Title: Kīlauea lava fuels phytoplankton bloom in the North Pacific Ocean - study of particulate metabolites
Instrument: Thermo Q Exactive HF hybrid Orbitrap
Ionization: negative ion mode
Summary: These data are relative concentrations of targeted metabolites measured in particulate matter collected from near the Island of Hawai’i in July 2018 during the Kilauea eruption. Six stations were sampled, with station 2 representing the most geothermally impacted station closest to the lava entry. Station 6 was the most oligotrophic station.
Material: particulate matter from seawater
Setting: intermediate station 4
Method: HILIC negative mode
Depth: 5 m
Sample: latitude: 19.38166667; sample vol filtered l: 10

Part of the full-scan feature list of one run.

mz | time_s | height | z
62.996 | 1092 | 4.2e6 | -
116.927 | 1094 | 9.6e5 | -
61.001 | 1097 | 6.8e5 | -
132.983 | 1098 | 1.3e6 | -
61.115 | 1099 | 4.4e5 | -
60.983 | 1101 | 6.6e5 | -
106.040 | 1104 | 7.5e5 | -
62.996 | 1105 | 4.4e6 | -
132.983 | 1113 | 1.3e6 | -
60.869 | 1116 | 3.8e5 | -
94.979 | 1117 | 1.6e6 | -
102.988 | 1120 | 6.9e5 | -
135.944 | 1122 | 6.4e5 | -
116.927 | 1123 | 7.4e5 | -
60.983 | 1123 | 6.0e5 | -
106.040 | 1124 | 1.2e6 | -
107.035 | 1124 | 5.9e5 | -
83.024 | 1124 | 4.7e5 | -
114.935 | 1125 | 3.9e5 | -
132.983 | 1128 | 1.3e6 | -
61.002 | 1128 | 4.1e5 | -
109.040 | 1129 | 3.9e5 | -
60.983 | 1132 | 6.5e5 | -
60.869 | 1132 | 4.5e5 | -
238.892 | 1135 | 8.9e5 | -
206.952 | 1135 | 3.7e5 | -
60.983 | 1136 | 5.7e5 | -
116.927 | 1137 | 8.6e5 | -
74.993 | 1139 | 5.7e6 | -
61.115 | 1139 | 4.6e5 | -
61.996 | 1140 | 5.5e5 | -
114.935 | 1143 | 4.1e5 | -
60.983 | 1144 | 6.3e5 | -
60.869 | 1146 | 4.3e5 | -
107.035 | 1147 | 3.7e5 | -
123.901 | 1149 | 7.3e5 | -
190.974 | 1149 | 4.2e5 | -
114.935 | 1150 | 3.8e5 | -
61.115 | 1156 | 4.7e5 | -
60.869 | 1162 | 4.0e5 | -
60.983 | 1162 | 6.7e5 | -
61.001 | 1163 | 4.1e5 | -
106.040 | 1165 | 1.3e6 | -
83.024 | 1165 | 6.0e5 | -
132.983 | 1169 | 1.4e6 | -
61.115 | 1169 | 4.1e5 | -
134.981 | 1170 | 4.3e5 | -
60.983 | 1173 | 6.4e5 | -
133.984 | 1175 | 3.8e5 | -
109.040 | 1177 | 3.7e5 | -
107.035 | 1178 | 4.3e5 | -
61.001 | 1179 | 5.3e5 | -
60.983 | 1188 | 6.0e5 | -
60.983 | 1192 | 5.1e5 | -
60.983 | 1196 | 3.9e5 | -
107.035 | 1197 | 4.8e5 | -
60.869 | 1199 | 3.7e5 | -
114.935 | 1202 | 3.6e5 | -
60.983 | 1203 | 6.9e5 | -
62.996 | 1205 | 4.4e6 | -
61.115 | 1207 | 4.3e5 | -
114.935 | 1207 | 3.7e5 | -
60.869 | 1207 | 3.6e5 | -
106.040 | 1209 | 1.1e6 | -
107.035 | 1209 | 6.1e5 | -
109.040 | 1209 | 3.7e5 | -
60.983 | 1210 | 6.2e5 | -
132.983 | 1214 | 1.2e6 | -
148.961 | 1216 | 8.0e5 | -
60.983 | 1216 | 6.5e5 | -
107.035 | 1216 | 4.9e5 | -
109.040 | 1216 | 4.1e5 | -
60.869 | 1219 | 3.7e5 | -
114.935 | 1224 | 4.2e5 | -
106.040 | 1226 | 1.8e6 | -
83.024 | 1226 | 8.6e5 | -
107.035 | 1226 | 7.9e5 | -
109.040 | 1226 | 7.3e5 | -
61.115 | 1226 | 3.9e5 | -
60.869 | 1226 | 3.8e5 | -
132.056 | 1233 | 3.8e5 | -
116.927 | 1235 | 2.7e6 | -
194.905 | 1235 | 1.4e6 | -
96.959 | 1235 | 1.3e6 | -
60.982 | 1242 | 4.3e5 | -
60.869 | 1243 | 3.7e5 | -
132.983 | 1247 | 1.2e6 | -
60.983 | 1250 | 6.4e5 | -
133.984 | 1253 | 3.7e5 | -
96.959 | 1255 | 6.0e5 | -
60.983 | 1257 | 5.8e5 | -
109.040 | 1257 | 4.8e5 | -
60.869 | 1257 | 4.4e5 | -
83.024 | 1258 | 6.4e5 | -
114.935 | 1262 | 3.6e5 | -
102.988 | 1265 | 7.9e5 | -
106.040 | 1271 | 1.4e6 | -
107.035 | 1271 | 7.7e5 | -
61.115 | 1271 | 4.4e5 | -
60.869 | 1271 | 4.1e5 | -
